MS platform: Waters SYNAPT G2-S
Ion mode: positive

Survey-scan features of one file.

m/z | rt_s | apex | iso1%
142.949 | 42 | 1.9e3 | -
332.096 | 46 | 1.7e3 | -
123.056 | 46 | 1.5e3 | -
274.091 | 46 | 1.3e3 | -
118.062 | 46 | 1.3e3 | -
219.048 | 46 | 1.1e3 | -
265.086 | 51 | 2.7e3 | -
158.081 | 51 | 2.6e3 | -
253.079 | 51 | 2.5e3 | -
152.070 | 51 | 2.5e3 | -
154.061 | 51 | 2.3e3 | -
169.061 | 51 | 2.3e3 | -
126.055 | 51 | 2.3e3 | -
170.081 | 51 | 1.9e3 | -
146.117 | 51 | 1.9e3 | -
227.104 | 51 | 1.6e3 | -
124.075 | 51 | 1.5e3 | -
188.129 | 51 | 1.3e3 | -
206.045 | 51 | 1.3e3 | -
186.077 | 51 | 1.2e3 | -
155.046 | 51 | 1.1e3 | -
147.077 | 51 | 1.0e3 | -
363.030 | 51 | 9.8e2 | -
156.102 | 51 | 9.3e2 | -
142.939 | 54 | 2.2e3 | -
173.056 | 54 | 2.1e3 | -
224.067 | 54 | 1.8e3 | -
198.038 | 54 | 1.0e3 | -
444.989 | 59 | 2.6e3 | -
349.140 | 59 | 2.3e3 | -
229.097 | 59 | 1.4e3 | -
173.961 | 59 | 1.1e3 | -
385.118 | 59 | 1.1e3 | -
223.938 | 59 | 9.1e2 | -
405.107 | 59 | 6.9e2 | -
299.932 | 59 | 6.6e2 | -
145.966 | 59 | 6.4e2 | -
276.124 | 59 | 5.2e2 | -
183.065 | 59 | 4.1e2 | -
230.187 | 63 | 2.3e3 | -
180.052 | 63 | 2.2e3 | -
199.108 | 63 | 2.0e3 | -
230.081 | 63 | 2.0e3 | -
350.124 | 63 | 1.9e3 | -
230.981 | 63 | 1.8e3 | -
172.097 | 63 | 1.7e3 | -
311.074 | 63 | 1.5e3 | -
158.093 | 63 | 1.3e3 | -
197.006 | 63 | 1.3e3 | -
111.008 | 63 | 1.2e3 | -
186.993 | 63 | 1.0e3 | -
331.130 | 63 | 9.9e2 | -
361.008 | 63 | 8.8e2 | -
124.992 | 63 | 8.7e2 | -
254.081 | 63 | 8.4e2 | -
218.049 | 63 | 7.8e2 | -
168.981 | 63 | 5.4e2 | -
313.082 | 63 | 5.3e2 | -
131.950 | 63 | 4.7e2 | -
200.128 | 63 | 4.6e2 | -
248.149 | 66 | 2.6e3 | -
184.097 | 66 | 2.1e3 | -
276.071 | 66 | 2.0e3 | -
194.044 | 66 | 1.9e3 | -
217.119 | 66 | 1.7e3 | -
158.129 | 66 | 1.7e3 | -
168.030 | 66 | 1.2e3 | -
167.071 | 66 | 1.1e3 | -
171.113 | 66 | 1.0e3 | -
287.101 | 66 | 9.6e2 | -
194.961 | 66 | 9.4e2 | -
222.039 | 66 | 9.1e2 | -
236.017 | 66 | 9.0e2 | -
405.045 | 66 | 8.1e2 | -
327.079 | 71 | 2.9e3 | -
181.096 | 71 | 2.4e3 | -
213.038 | 71 | 1.4e3 | -
211.108 | 71 | 1.3e3 | -
230.138 | 71 | 1.1e3 | -
291.163 | 71 | 1.0e3 | -
293.055 | 71 | 6.0e2 | -
269.110 | 74 | 2.6e3 | -
270.108 | 74 | 2.0e3 | -
442.106 | 74 | 2.0e3 | -
253.117 | 74 | 1.2e3 | -
176.037 | 74 | 7.7e2 | -
311.125 | 74 | 6.0e2 | -
193.931 | 74 | 4.0e2 | -
136.931 | 79 | 2.4e3 | -
151.061 | 79 | 2.4e3 | -
129.055 | 79 | 9.5e2 | -
237.086 | 79 | 7.2e2 | -
406.097 | 79 | 6.1e2 | -
177.958 | 79 | 4.6e2 | -
152.987 | 79 | 4.2e2 | -
115.966 | 79 | 3.4e2 | -
104.071 | 82 | 1.9e3 | -
108.044 | 82 | 1.7e3 | -
217.017 | 82 | 1.7e3 | -
176.068 | 82 | 1.1e3 | -
143.002 | 82 | 6.6e2 | -
436.185 | 82 | 6.4e2 | -
144.992 | 82 | 5.8e2 | -
301.054 | 82 | 4.4e2 | -
197.080 | 82 | 3.8e2 | -
235.049 | 87 | 2.1e3 | -
143.082 | 87 | 1.8e3 | -
369.079 | 87 | 1.0e3 | -
256.025 | 87 | 8.4e2 | -
385.190 | 87 | 6.6e2 | -
153.912 | 87 | 4.1e2 | -
359.036 | 91 | 2.1e3 | -
250.959 | 91 | 1.2e3 | -
261.082 | 91 | 9.6e2 | -
141.959 | 91 | 5.1e2 | -
126.971 | 91 | 4.5e2 | -
193.047 | 91 | 4.0e2 | -
159.957 | 91 | 3.7e2 | -
279.095 | 94 | 2.8e3 | -
232.064 | 94 | 2.6e3 | -
251.137 | 94 | 2.2e3 | -
205.053 | 94 | 1.7e3 | -
209.041 | 94 | 1.3e3 | -
166.098 | 94 | 1.3e3 | -
243.074 | 94 | 1.2e3 | -
195.912 | 94 | 9.6e2 | -
255.095 | 94 | 9.2e2 | -
182.997 | 94 | 8.4e2 | -
321.083 | 94 | 6.6e2 | -
249.056 | 94 | 6.4e2 | -
190.933 | 94 | 4.8e2 | -
289.089 | 99 | 2.3e3 | -
159.065 | 99 | 1.8e3 | -
180.981 | 99 | 1.6e3 | -
203.049 | 99 | 1.5e3 | -
242.047 | 99 | 1.4e3 | -
212.102 | 99 | 1.2e3 | -
223.107 | 102 | 2.4e3 | -
244.062 | 102 | 2.3e3 | -
137.988 | 102 | 1.1e3 | -
113.964 | 102 | 1.0e3 | -
413.266 | 102 | 9.2e2 | -
183.064 | 107 | 2.7e3 | -
209.092 | 107 | 2.7e3 | -
152.057 | 107 | 2.6e3 | -
204.066 | 107 | 2.5e3 | -
112.076 | 107 | 2.5e3 | -
269.058 | 107 | 1.7e3 | -
197.092 | 111 | 2.5e3 | -
261.090 | 111 | 2.5e3 | -
303.071 | 111 | 2.4e3 | -
201.074 | 111 | 1.9e3 | -
178.086 | 111 | 1.7e3 | -
124.076 | 111 | 1.6e3 | -
126.055 | 111 | 1.3e3 | -
375.187 | 116 | 2.7e3 | -
330.166 | 116 | 2.2e3 | -
215.141 | 116 | 1.8e3 | -
150.092 | 116 | 1.8e3 | -
270.080 | 116 | 1.7e3 | -
224.092 | 116 | 1.3e3 | -
169.050 | 119 | 2.8e3 | -
145.064 | 119 | 2.8e3 | -
362.155 | 119 | 2.5e3 | -
215.090 | 119 | 2.4e3 | -
250.110 | 119 | 2.4e3 | -
108.045 | 119 | 2.1e3 | -
186.020 | 119 | 2.1e3 | -
257.099 | 119 | 2.0e3 | -
234.078 | 119 | 1.6e3 | -
316.083 | 119 | 1.5e3 | -
453.099 | 123 | 2.6e3 | -
164.071 | 123 | 2.5e3 | -
154.087 | 123 | 2.1e3 | -
119.050 | 123 | 2.1e3 | -
299.110 | 123 | 2.1e3 | -
194.081 | 123 | 1.9e3 | -
391.157 | 128 | 2.6e3 | -
313.162 | 128 | 1.8e3 | -
218.082 | 128 | 1.8e3 | -
179.070 | 131 | 2.4e3 | -
117.071 | 131 | 2.3e3 | -
181.086 | 131 | 2.3e3 | -
327.201 | 131 | 2.1e3 | -
175.112 | 131 | 1.9e3 | -
128.063 | 131 | 1.4e3 | -
341.123 | 131 | 1.3e3 | -
313.126 | 136 | 2.8e3 | -
151.112 | 136 | 2.2e3 | -
443.152 | 136 | 1.9e3 | -
217.123 | 136 | 1.1e3 | -
215.107 | 136 | 1.1e3 | -
441.137 | 140 | 2.5e3 | -
310.131 | 140 | 1.3e3 | -
139.076 | 140 | 8.9e2 | -
199.096 | 144 | 2.6e3 | -
359.132 | 144 | 2.6e3 | -
371.131 | 144 | 2.0e3 | -
215.126 | 144 | 1.7e3 | -
175.075 | 144 | 1.3e3 | -
209.154 | 144 | 1.3e3 | -
355.100 | 144 | 1.2e3 | -
203.107 | 144 | 9.0e2 | -
267.082 | 148 | 2.7e3 | -
137.097 | 148 | 2.6e3 | -
351.142 | 148 | 2.0e3 | -
121.101 | 148 | 1.9e3 | -
173.133 | 148 | 1.8e3 | -
293.137 | 148 | 1.8e3 | -
323.111 | 148 | 1.6e3 | -
161.133 | 148 | 1.4e3 | -
269.099 | 148 | 1.3e3 | -
153.091 | 148 | 1.2e3 | -
237.111 | 148 | 9.6e2 | -
305.097 | 152 | 2.9e3 | -
191.144 | 152 | 2.5e3 | -
335.146 | 152 | 1.5e3 | -
295.116 | 152 | 1.2e3 | -
384.135 | 156 | 2.5e3 | -
193.086 | 156 | 1.9e3 | -
255.121 | 156 | 1.7e3 | -
123.117 | 156 | 1.3e3 | -
122.028 | 156 | 6.0e2 | -
606.179 | 160 | 2.7e3 | -
331.135 | 160 | 2.1e3 | -
231.102 | 160 | 1.4e3 | -
453.172 | 160 | 1.1e3 | -
306.096 | 160 | 9.8e2 | -
304.090 | 165 | 2.5e3 | -
334.175 | 165 | 1.5e3 | -
195.101 | 165 | 1.4e3 | -
223.133 | 165 | 1.1e3 | -
273.113 | 165 | 9.0e2 | -
201.164 | 168 | 1.8e3 | -
163.112 | 168 | 1.8e3 | -
169.086 | 168 | 1.3e3 | -
182.081 | 168 | 1.2e3 | -
181.122 | 168 | 7.7e2 | -
421.147 | 173 | 2.2e3 | -
294.141 | 173 | 5.4e2 | -
251.090 | 177 | 2.1e3 | -
325.162 | 177 | 1.1e3 | -
219.175 | 177 | 1.0e3 | -
153.019 | 177 | 9.7e2 | -
183.116 | 177 | 5.9e2 | -
276.124 | 180 | 1.8e3 | -
251.163 | 180 | 1.6e3 | -
135.081 | 185 | 2.8e3 | -
140.069 | 185 | 1.9e3 | -
203.180 | 185 | 9.4e2 | -
143.086 | 185 | 8.1e2 | -
357.152 | 185 | 7.2e2 | -
171.150 | 185 | 6.2e2 | -
189.164 | 185 | 4.2e2 | -
302.142 | 188 | 2.7e3 | -
467.153 | 188 | 2.6e3 | -
211.131 | 188 | 2.5e3 | -
411.164 | 188 | 2.0e3 | -
235.133 | 188 | 1.6e3 | -
275.162 | 188 | 1.3e3 | -
129.070 | 188 | 8.0e2 | -
473.174 | 188 | 7.3e2 | -
327.144 | 188 | 5.2e2 | -
380.205 | 193 | 1.0e3 | -
173.079 | 193 | 8.3e2 | -
357.188 | 193 | 5.5e2 | -
123.081 | 197 | 2.8e3 | -
217.084 | 197 | 2.6e3 | -
292.135 | 197 | 2.5e3 | -
187.112 | 197 | 2.3e3 | -
332.152 | 197 | 2.1e3 | -
243.120 | 197 | 2.0e3 | -
337.162 | 197 | 1.6e3 | -
323.146 | 197 | 1.3e3 | -
159.081 | 197 | 1.2e3 | -
219.138 | 197 | 1.2e3 | -
465.175 | 197 | 1.0e3 | -
199.148 | 197 | 8.2e2 | -
244.096 | 197 | 7.4e2 | -
306.136 | 197 | 6.7e2 | -
261.149 | 197 | 5.9e2 | -
269.090 | 202 | 2.5e3 | -
253.105 | 202 | 1.9e3 | -
273.168 | 202 | 1.8e3 | -
374.252 | 202 | 1.7e3 | -
153.070 | 202 | 4.5e2 | -
471.184 | 205 | 2.4e3 | -
229.141 | 205 | 1.4e3 | -
259.096 | 205 | 1.4e3 | -
232.102 | 205 | 1.1e3 | -
221.153 | 205 | 1.0e3 | -
293.172 | 205 | 8.7e2 | -
237.185 | 205 | 8.0e2 | -
428.160 | 205 | 7.2e2 | -
215.143 | 205 | 4.9e2 | -
283.115 | 205 | 4.0e2 | -
239.126 | 208 | 2.8e3 | -
287.147 | 208 | 2.7e3 | 23
454.207 | 208 | 2.4e3 | -
698.304 | 208 | 2.0e3 | -
247.094 | 208 | 2.0e3 | -
291.118 | 208 | 1.8e3 | -
445.167 | 208 | 1.8e3 | -
295.188 | 208 | 1.7e3 | -
698.505 | 208 | 1.5e3 | -
697.705 | 208 | 1.1e3 | -
263.128 | 208 | 8.4e2 | -
368.140 | 208 | 6.4e2 | -
296.153 | 208 | 3.8e2 | -
469.178 | 213 | 2.6e3 | -
309.131 | 213 | 2.5e3 | -
288.127 | 213 | 1.4e3 | -
125.096 | 213 | 9.3e2 | -
185.118 | 213 | 7.6e2 | -
135.045 | 213 | 6.8e2 | -
485.145 | 213 | 4.0e2 | -
429.186 | 217 | 2.1e3 | -
447.197 | 217 | 2.0e3 | -
309.168 | 217 | 1.6e3 | -
427.231 | 217 | 8.1e2 | -
321.168 | 217 | 6.9e2 | -
353.160 | 217 | 4.6e2 | -
491.164 | 217 | 4.1e2 | -
316.211 | 222 | 2.7e3 | -
365.121 | 222 | 2.0e3 | -
394.196 | 222 | 1.9e3 | -
429.173 | 222 | 1.8e3 | -
443.151 | 222 | 1.2e3 | -
371.167 | 222 | 7.7e2 | -
454.214 | 222 | 7.4e2 | -
408.135 | 222 | 7.1e2 | -
341.155 | 222 | 5.3e2 | -
156.042 | 222 | 4.8e2 | -
408.170 | 225 | 1.9e3 | -
137.096 | 225 | 1.8e3 | -
267.158 | 225 | 1.4e3 | -
231.101 | 225 | 1.4e3 | -
185.133 | 225 | 3.5e2 | -
161.097 | 230 | 2.7e3 | -
130.065 | 230 | 2.4e3 | -
363.143 | 230 | 2.1e3 | -
295.188 | 230 | 2.1e3 | -
307.116 | 230 | 1.8e3 | -
505.130 | 230 | 8.6e2 | -
239.091 | 230 | 8.4e2 | -
273.114 | 230 | 5.8e2 | -
187.127 | 230 | 4.5e2 | -
192.949 | 230 | 4.3e2 | -
101.940 | 230 | 3.3e2 | -
405.115 | 233 | 2.8e3 | -
271.152 | 233 | 2.7e3 | -
263.090 | 233 | 2.4e3 | -
229.082 | 233 | 2.2e3 | -
165.055 | 233 | 2.1e3 | -
205.087 | 233 | 1.1e3 | -
289.103 | 233 | 7.0e2 | -
407.132 | 237 | 2.6e3 | -
189.091 | 237 | 2.3e3 | -
141.959 | 237 | 1.3e3 | -
421.110 | 237 | 1.2e3 | -
245.078 | 237 | 3.9e2 | -
173.133 | 241 | 2.5e3 | -
152.986 | 241 | 4.6e2 | -
161.060 | 245 | 2.3e3 | -
163.076 | 245 | 2.2e3 | -
199.022 | 245 | 2.2e3 | -
154.967 | 245 | 1.4e3 | -
113.940 | 245 | 8.8e2 | -
153.091 | 245 | 4.7e2 | -
110.976 | 245 | 3.6e2 | -
423.127 | 250 | 1.4e3 | -
523.253 | 250 | 8.8e2 | -
201.956 | 250 | 7.2e2 | -
358.222 | 253 | 2.6e3 | -
182.057 | 253 | 2.3e3 | -
451.193 | 253 | 2.1e3 | -
191.107 | 253 | 1.9e3 | -
395.131 | 253 | 1.3e3 | -
467.152 | 253 | 5.2e2 | -
219.061 | 253 | 4.9e2 | -
175.149 | 258 | 1.3e3 | -
337.160 | 258 | 9.7e2 | -
457.202 | 258 | 8.4e2 | -
110.009 | 261 | 5.1e2 | -
181.072 | 261 | 5.0e2 | -
413.142 | 265 | 2.1e3 | -
455.187 | 265 | 1.5e3 | -
237.111 | 265 | 1.3e3 | -
329.215 | 265 | 7.6e2 | -
229.156 | 265 | 5.9e2 | -
337.165 | 265 | 3.4e2 | -
189.128 | 270 | 2.5e3 | -
235.096 | 270 | 2.4e3 | -
109.101 | 270 | 2.3e3 | -
407.108 | 270 | 2.1e3 | -
159.081 | 270 | 2.1e3 | -
141.070 | 270 | 2.0e3 | -
202.068 | 270 | 1.9e3 | -
115.055 | 270 | 1.8e3 | -
237.148 | 270 | 1.8e3 | -
